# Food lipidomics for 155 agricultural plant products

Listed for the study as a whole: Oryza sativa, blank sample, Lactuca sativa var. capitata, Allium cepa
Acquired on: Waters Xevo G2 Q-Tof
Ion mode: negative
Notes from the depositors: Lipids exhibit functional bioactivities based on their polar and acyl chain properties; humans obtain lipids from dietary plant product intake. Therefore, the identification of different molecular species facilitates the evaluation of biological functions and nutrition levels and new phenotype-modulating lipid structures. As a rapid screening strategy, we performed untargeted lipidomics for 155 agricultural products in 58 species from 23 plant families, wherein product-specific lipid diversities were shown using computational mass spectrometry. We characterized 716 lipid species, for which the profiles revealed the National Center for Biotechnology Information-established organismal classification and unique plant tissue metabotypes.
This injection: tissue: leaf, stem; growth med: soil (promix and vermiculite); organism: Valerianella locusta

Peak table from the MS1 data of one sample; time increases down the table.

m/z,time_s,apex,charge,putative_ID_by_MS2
507.443,295,4.1e3,-,
463.455,295,2.5e3,1,
912.666,295,1.1e3,1,
381.375,295,4.6e3,1,
935.522,295,3.7e3,1,
684.576,296,1.4e3,-,
834.614,296,9.8e2,1,
674.552,296,1.4e3,-,
450.352,296,1.3e3,-,
840.577,297,1.7e3,-,
701.572,297,1.1e3,-,
832.612,297,2.6e3,-,
842.638,297,1.6e3,1,
849.608,297,1.4e3,-,
676.555,297,9.5e2,-,
684.583,298,1.1e3,1,
596.450,298,9.6e2,-,
489.471,299,2.8e3,-,
531.441,299,1.6e3,-,
833.611,299,1.5e3,-,
997.709,299,1.5e3,-,
461.402,299,2.9e3,-,
767.561,299,1.8e3,1,
633.388,299,1.5e3,-,
798.557,299,1.4e3,-,
999.527,299,1.0e3,-,
853.604,299,1.1e3,-,
996.713,300,2.0e3,-,
100.934,300,1.4e3,-,
462.405,300,9.3e2,-,
158.977,300,1.1e3,-,
997.524,300,2.3e3,-,
875.658,300,2.6e3,-,
782.572,300,1.5e3,1,
988.641,301,1.5e3,-,
998.521,301,1.9e3,-,
1043.696,301,1.8e3,-,
874.664,302,4.2e3,1,
864.636,302,2.8e3,1,
1043.688,302,2.3e3,1,
828.662,302,1.6e3,1,
841.586,302,9.9e2,-,
926.627,302,9.6e2,1,
870.629,302,1.6e3,-,
891.649,303,1.3e3,-,
109.040,303,1.2e3,-,
989.639,303,9.7e2,-,
770.573,303,4.6e3,1,
953.532,303,3.5e3,1,
1044.698,303,1.2e3,1,
870.626,304,2.4e3,1,
969.526,304,5.7e3,1,
972.519,304,1.2e3,1,
533.458,306,1.2e4,1,
596.452,306,1.4e3,-,
766.589,306,1.0e3,-,
533.462,306,1.3e4,1,
858.625,306,7.3e3,1,PC 38:2; C46H88NO8P [M+HCOO]-
485.400,306,1.0e3,-,
693.440,308,1.5e3,1,
698.597,310,1.5e4,1,C41H80NO7-
652.590,310,8.8e3,1,C40H78NO5-
812.572,310,8.7e3,-,
688.565,310,5.4e3,1,
715.586,310,5.3e3,1,
814.579,310,1.5e3,-,
1287.929,311,7.1e3,1,
1547.125,311,3.9e3,-,
955.536,311,3.0e3,-,
987.560,311,1.1e3,-,
937.535,313,6.6e5,1,
951.549,313,1.9e4,1,
938.793,313,4.5e3,-,
927.504,313,3.0e3,1,
989.498,313,2.6e3,-,
938.894,313,2.1e3,-,
1081.405,313,1.3e3,-,
982.535,313,1.2e3,-,
954.536,315,5.0e3,-,
797.592,315,1.5e3,-,
956.527,315,1.4e3,-,
888.680,317,6.5e3,1,
1051.511,317,5.7e3,1,
842.677,317,2.3e3,1,
1083.414,317,1.2e3,-,
1005.532,317,1.0e3,1,
976.558,318,2.6e3,1,
975.560,318,2.1e3,-,
796.589,318,1.5e3,-,
1022.544,318,1.1e3,-,
878.652,319,1.8e3,1,
858.631,320,1.3e3,-,
1045.710,320,1.1e3,-,
1003.692,320,9.3e2,-,
997.556,321,8.5e3,1,
885.638,321,2.2e3,-,
840.574,321,9.2e2,-,
499.416,322,8.9e3,1,
884.641,322,3.9e3,1,
700.611,322,2.2e3,-,
654.604,322,2.1e3,-,
690.583,322,2.1e3,1,
814.585,322,1.9e3,-,
717.603,322,1.7e3,-,
491.485,323,1.5e3,1,
535.474,323,4.6e3,1,
873.646,323,1.1e3,-,
872.665,324,2.2e3,-,
922.645,324,1.0e3,-,
699.589,324,9.9e2,-,
682.603,324,4.3e3,1,
764.571,324,1.6e3,-,
158.975,324,1.6e3,-,
672.571,324,1.1e3,-,
712.610,326,1.6e4,1,C42H82NO7-
666.606,326,1.3e4,1,
702.584,326,8.3e3,1,
826.589,326,7.0e3,1,
729.603,326,6.6e3,1,
765.607,326,2.9e3,-,
870.669,326,2.8e3,-,
974.726,326,1.9e3,-,
812.632,326,1.5e3,-,
860.641,326,1.2e3,1,
752.625,326,1.1e3,-,
751.631,326,9.0e2,-,
765.615,327,3.0e3,1,
1000.736,328,1.2e3,-,
902.694,329,2.4e3,1,
892.671,329,1.1e3,-,
489.432,330,5.6e4,1,C32H57O3-
180.840,330,1.4e3,-,
810.602,330,1.1e3,-,
798.604,331,5.2e3,-,
975.562,331,2.4e3,1,
1381.977,331,2.0e3,1,
951.546,331,1.9e3,1,
937.536,333,9.0e4,1,
1051.514,333,5.0e3,1,
954.524,333,2.9e3,1,
990.514,333,1.2e3,-,
978.557,333,1.1e3,-,
988.557,333,1.0e3,-,
927.503,334,2.1e3,1,
437.441,334,1.1e3,-,
684.616,336,9.5e2,-,
562.494,337,1.8e3,-,
714.624,337,1.6e3,-,
886.656,337,2.9e3,-,
881.652,339,5.9e3,1,
726.626,341,1.1e5,1,C43H84NO7-
680.620,341,6.0e4,1,C42H83NO5 [M-H]-
716.597,341,1.7e4,1,C42H83NO5 [M+Cl]-
840.603,341,1.6e4,1,
743.615,341,1.5e4,1,
765.649,341,5.6e3,1,
764.653,341,5.5e3,-,
778.590,341,3.5e3,1,
697.616,341,2.5e3,-,
176.844,341,2.2e3,-,
770.633,341,1.4e3,-,
740.643,341,1.4e3,-,
756.635,341,1.2e3,-,
757.642,341,1.1e3,-,
887.658,344,1.6e3,-,
870.710,344,1.6e3,1,
423.421,346,4.1e3,1,
824.616,346,3.9e3,1,
916.711,346,2.7e3,1,
503.447,346,1.4e4,1,
906.678,346,1.7e3,1,
158.976,346,1.5e3,-,
869.648,346,1.1e3,-,
812.619,347,3.6e3,1,
100.934,348,1.6e3,-,
1079.743,349,1.1e3,-,
451.452,350,5.1e3,1,
1080.744,350,1.3e3,-,
718.613,350,5.4e3,1,
842.615,350,4.4e3,1,
796.638,350,9.8e2,-,
766.667,350,9.2e2,-,
766.658,351,1.1e3,-,
728.638,351,8.9e3,1,C43H86NO7-
682.635,351,5.0e3,1,
745.628,351,3.5e3,1,
767.657,351,9.9e2,-,
698.630,352,9.9e2,1,
780.605,353,2.2e3,-,
701.593,353,1.2e3,-,
700.600,354,3.2e3,1,
824.608,354,2.8e3,1,
792.606,354,2.2e3,1,
702.610,354,1.4e3,-,
778.670,354,1.3e3,-,
900.665,354,1.1e3,-,
740.641,356,2.1e4,1,Cer 43:1;O4; C43H85NO5 [M+HCOO]-
710.629,356,2.0e4,1,C43H84NO6-
694.635,356,1.1e4,1,
730.612,356,8.6e3,1,
854.617,356,5.2e3,1,
757.630,356,5.2e3,1,
727.616,356,3.1e3,-,
664.626,356,2.6e3,1,
779.656,356,1.6e3,-,
883.668,357,9.5e3,1,
1027.743,357,4.7e3,1,
873.637,359,1.1e3,1,
465.469,360,1.0e3,-,
826.634,361,7.1e3,1,PE 42:2; C47H90NO8P [M-H]-
517.463,362,5.4e4,1,C34H61O3-
764.606,362,2.0e3,1,
869.558,365,2.9e4,1,
712.647,366,2.8e3,1,
1003.747,368,3.7e3,1,
792.682,369,1.1e3,-,
849.641,369,1.1e3,1,
754.657,370,1.6e4,1,C45H88NO7-
708.651,370,1.0e4,1,
744.629,370,8.5e3,1,
859.664,370,6.2e3,1,
771.645,370,5.5e3,1,
868.631,370,4.6e3,1,
724.646,370,3.2e3,1,
761.584,370,1.2e3,-,
794.677,370,9.1e2,-,
806.620,372,2.0e3,-,
761.594,372,1.4e3,-,
762.593,372,1.1e3,-,
1030.765,373,2.5e3,-,
914.687,374,1.0e3,-,
1029.761,374,3.5e3,-,
869.559,375,6.5e3,1,
840.653,375,1.4e3,-,
914.679,375,1.1e3,-,
195.812,377,1.1e3,-,
532.483,378,1.0e3,-,
451.452,378,7.1e3,1,
452.455,378,2.5e3,1,
479.485,378,1.2e3,-,
531.479,379,2.3e3,-,
756.671,381,1.7e3,-,
914.687,381,1.1e3,1,
1056.781,382,9.2e2,-,
197.808,382,1.1e3,-,
773.667,382,1.0e3,1,
1007.763,383,1.2e3,1,
1005.761,384,4.4e3,-,
180.842,384,1.3e3,-,
852.634,384,1.0e3,1,
1006.763,385,2.8e3,-,
755.655,385,1.4e3,-,
178.842,385,2.3e3,-,
728.631,385,1.9e3,-,
730.634,385,9.6e2,-,
738.662,385,3.9e3,1,
758.643,385,1.1e3,-,
1442.919,386,2.0e3,-,
768.672,386,1.2e3,1,
729.634,386,9.1e2,-,
1441.914,387,2.2e3,-,
671.468,388,1.5e3,-,
1031.776,388,9.2e2,-,
695.464,389,1.0e3,-,
109.041,390,1.4e3,-,
854.662,391,1.0e3,-,
545.495,394,7.9e3,1,C36H65O3-
158.976,395,1.3e3,-,
1443.934,396,3.3e3,-,
887.701,397,1.3e3,-,
197.807,397,1.0e3,-,
176.843,399,1.5e3,-,
772.659,399,9.4e2,-,
783.692,400,1.1e3,-,
782.692,400,1.4e3,-,
772.667,400,1.1e3,-,
180.839,401,1.0e3,-,
197.808,403,9.1e2,-,
1444.942,403,1.7e3,-,
848.605,403,1.1e3,-,
109.038,405,1.0e3,-,
695.466,405,1.4e3,-,
176.845,407,1.1e3,-,
1083.805,407,9.6e2,-,
493.499,409,1.2e3,-,
479.485,410,2.7e3,1,
158.974,411,1.4e3,-,
1446.952,412,1.2e3,-,
862.620,413,7.8e3,1,
158.975,415,1.6e3,-,
1445.952,415,1.6e3,-,
100.933,415,1.9e3,-,
176.842,415,1.1e3,-,
180.841,415,9.2e2,-,
507.515,416,1.2e3,-,
671.463,416,1.2e3,-,
1446.956,416,1.1e3,-,
109.041,417,1.3e3,-,
180.837,418,9.8e2,-,
1445.955,419,1.2e3,-,
669.449,419,9.7e2,-,
197.803,419,1.2e3,-,
180.841,420,1.2e3,-,
507.516,422,1.2e3,-,
176.844,423,1.2e3,-,
998.797,424,9.6e2,-,
997.806,424,1.6e3,-,
158.977,424,1.3e3,-,
1446.967,424,9.4e2,-,
195.811,425,1.2e3,-,
681.557,426,1.3e3,-,
915.730,426,1.2e3,-,
998.811,426,9.4e2,1,
671.474,426,9.2e2,-,
680.558,426,1.6e3,-,
1447.971,427,1.3e3,-,
521.534,428,1.4e3,-,
522.535,429,1.1e3,-,
176.846,429,9.9e2,-,
695.473,430,9.0e2,-,
1112.858,430,1.0e3,-,
1448.972,431,9.8e2,-,
818.588,432,1.1e3,-,
1447.964,433,1.2e3,1,
937.523,435,9.2e2,-,
176.844,436,1.4e3,-,
180.839,436,9.8e2,-,
695.469,437,1.1e3,-,
521.532,437,5.0e3,1,
695.464,439,9.6e2,-,
507.515,439,9.6e2,-,
672.474,439,9.3e2,-,
1449.970,440,1.2e3,1,
109.040,441,1.2e3,-,
535.549,443,7.5e3,1,
671.470,446,1.3e3,-,
697.484,446,1.1e3,-,
197.808,446,1.2e3,-,
195.813,447,1.2e3,-,
109.041,447,1.1e3,-,
521.531,447,9.7e2,1,
695.473,448,1.1e3,1,
180.840,450,1.2e3,-,
695.467,451,9.3e2,-,
943.765,452,2.6e3,1,
671.465,453,1.8e3,-,
1089.867,453,1.1e3,1,
695.476,454,1.3e3,-,
550.566,456,5.3e3,1,
549.563,465,1.2e4,-,
195.815,465,9.8e2,-,
748.619,470,1.2e4,1,
747.612,470,2.2e3,-,
599.558,470,1.3e3,-,
563.578,470,2.0e4,1,
178.842,475,2.4e3,-,
695.470,475,1.2e3,-,
180.838,475,9.1e2,-,
578.600,478,1.0e3,-,
100.933,479,1.4e3,-,
671.467,479,1.0e3,-,
577.595,484,6.8e3,-,
578.598,486,2.9e3,-,
671.465,488,1.2e3,-,
180.841,489,1.1e3,-,
195.810,489,9.3e2,-,
671.473,493,1.0e3,-,
592.611,496,1.2e3,-,
592.614,498,2.7e3,-,
591.611,499,5.9e3,-,
671.468,501,1.1e3,-,
109.040,502,1.2e3,-,
180.841,503,1.2e3,-,
176.844,504,1.5e3,-,
100.934,506,1.9e3,-,
671.471,508,1.4e3,-,
158.975,508,1.4e3,-,
695.470,512,9.5e2,-,
176.846,513,1.3e3,-,
605.625,515,1.1e3,1,
997.797,517,9.7e2,1,
996.798,517,1.5e3,1,
176.843,520,1.5e3,-,
158.978,522,1.1e3,-,
671.468,525,1.2e3,-,
109.041,525,1.1e3,-,
176.844,526,1.9e3,-,
197.808,527,9.1e2,-,
671.461,534,1.5e3,-,
695.467,537,1.1e3,-,
180.841,539,1.2e3,-,
695.474,541,1.0e3,-,
158.976,547,1.4e3,-,
695.468,553,9.7e2,1,
671.473,555,1.0e3,-,
100.930,558,1.2e3,-,
671.460,562,9.3e2,-,
180.840,565,1.3e3,-,
695.468,569,9.8e2,1,
671.470,570,1.3e3,-,
